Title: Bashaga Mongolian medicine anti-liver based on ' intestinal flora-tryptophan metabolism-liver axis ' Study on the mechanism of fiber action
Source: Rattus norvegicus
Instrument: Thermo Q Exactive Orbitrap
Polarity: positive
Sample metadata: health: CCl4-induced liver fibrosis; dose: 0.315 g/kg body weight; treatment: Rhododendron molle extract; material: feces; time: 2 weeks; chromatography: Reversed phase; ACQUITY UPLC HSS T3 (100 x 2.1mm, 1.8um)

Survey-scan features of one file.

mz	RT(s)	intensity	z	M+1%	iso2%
200.2282	655	1.4e6	-	-	-
354.3729	655	1.3e6	-	-	-
203.1795	655	1.3e6	-	-	-
177.1638	655	1.3e6	-	-	-
263.2369	655	1.2e6	-	-	-
138.9954	655	1.1e6	-	-	-
592.5267	655	1.1e6	1	25	-
570.5451	655	1.1e6	1	40	-
631.4541	655	9.3e5	1	49	-
141.9586	655	9.1e5	-	-	-
690.4775	655	8.6e5	1	40	-
483.3450	655	8.4e5	-	-	-
371.2404	655	8.1e5	-	-	-
175.1483	655	7.9e5	-	-	-
734.5045	655	7.6e5	1	64	-
646.4509	655	7.5e5	1	52	-
245.2259	655	6.9e5	-	-	-
587.4265	655	6.4e5	-	-	-
629.4388	655	6.3e5	1	49	-
163.1482	655	5.5e5	-	-	-
367.3357	655	5.4e5	-	-	-
662.4098	655	5.1e5	-	-	-
133.1013	655	4.8e5	-	-	-
147.1168	655	4.8e5	-	-	-
201.1638	655	4.5e5	-	-	-
271.2419	655	4.4e5	-	-	-
406.3291	655	4.4e5	-	-	-
984.6819	655	4.3e5	-	-	-
695.4331	655	4.2e5	-	-	-
495.3082	655	3.8e5	-	-	-
627.4225	655	3.8e5	-	-	-
364.2327	655	3.4e5	-	-	-
447.3828	655	3.3e5	-	-	-
513.3556	655	3.3e5	-	-	-
224.0116	655	3.1e5	-	-	-
556.4056	655	2.9e5	-	-	-
247.1666	655	2.9e5	-	-	-
162.9070	655	2.9e5	-	-	-
172.9565	655	2.5e5	-	-	-
421.1944	655	2.5e5	-	-	-
479.2366	655	2.4e5	-	-	-
527.3551	658	2.1e6	-	-	-
419.3246	658	2.1e6	-	-	-
615.4590	658	2.1e6	1	43	-
431.3249	658	1.4e6	-	-	-
613.4436	658	1.3e6	1	62	-
633.4697	658	1.3e6	1	43	-
896.6293	658	1.1e6	1	63	-
193.1589	658	1.1e6	-	-	-
663.4225	658	9.9e5	-	-	-
940.6555	658	9.0e5	1	41	-
469.3435	658	8.7e5	1	32	81
602.4272	658	7.5e5	-	-	-
281.2475	658	7.0e5	-	-	-
376.1934	658	6.7e5	-	-	-
611.4269	658	6.5e5	-	-	-
565.4092	658	6.5e5	-	-	-
215.1792	658	6.2e5	-	-	-
573.4506	658	5.5e5	-	-	-
482.2929	658	5.4e5	-	-	-
515.3532	658	5.0e5	-	-	-
335.1665	658	5.0e5	-	-	-
945.6095	658	4.3e5	-	-	-
507.2311	658	4.2e5	-	-	-
901.5840	658	3.9e5	-	-	-
467.3497	658	3.7e5	-	-	-
417.2441	658	3.5e5	-	-	-
111.0669	658	3.5e5	-	-	-
280.2351	658	3.4e5	-	-	-
656.4519	658	2.7e5	-	-	-
573.4122	658	2.4e5	-	-	-
311.2579	660	2.3e6	-	-	-
475.3781	660	1.9e6	-	-	-
492.4048	660	1.8e6	-	-	-
459.3822	660	1.3e6	-	-	-
852.6035	660	1.2e6	1	55	-
432.3243	660	9.8e5	-	-	-
513.3203	660	8.6e5	1	50	-
453.3340	660	8.5e5	-	-	-
169.1223	660	8.2e5	-	-	-
469.2926	660	7.5e5	-	-	-
123.1170	660	6.9e5	-	-	-
293.2474	660	4.7e5	-	-	-
421.3462	660	3.9e5	-	-	-
235.1327	660	3.3e5	-	-	-
465.1650	660	3.0e5	-	-	-
659.4485	660	2.3e5	-	-	-
521.3846	662	1.7e6	-	-	-
479.3482	662	1.4e6	1	36	-
413.3413	662	1.2e6	-	-	-
523.8596	662	7.3e5	-	-	-
130.1635	662	6.4e5	-	-	-
857.5585	662	4.6e5	-	-	-
782.5617	662	4.4e5	-	-	-
419.3516	662	4.0e5	-	-	-
288.2167	662	2.4e5	-	-	-
356.3158	664	2.4e6	-	-	-
446.3623	664	2.0e6	-	-	-
501.8478	664	1.4e6	-	-	-
499.8729	664	1.4e6	-	-	-
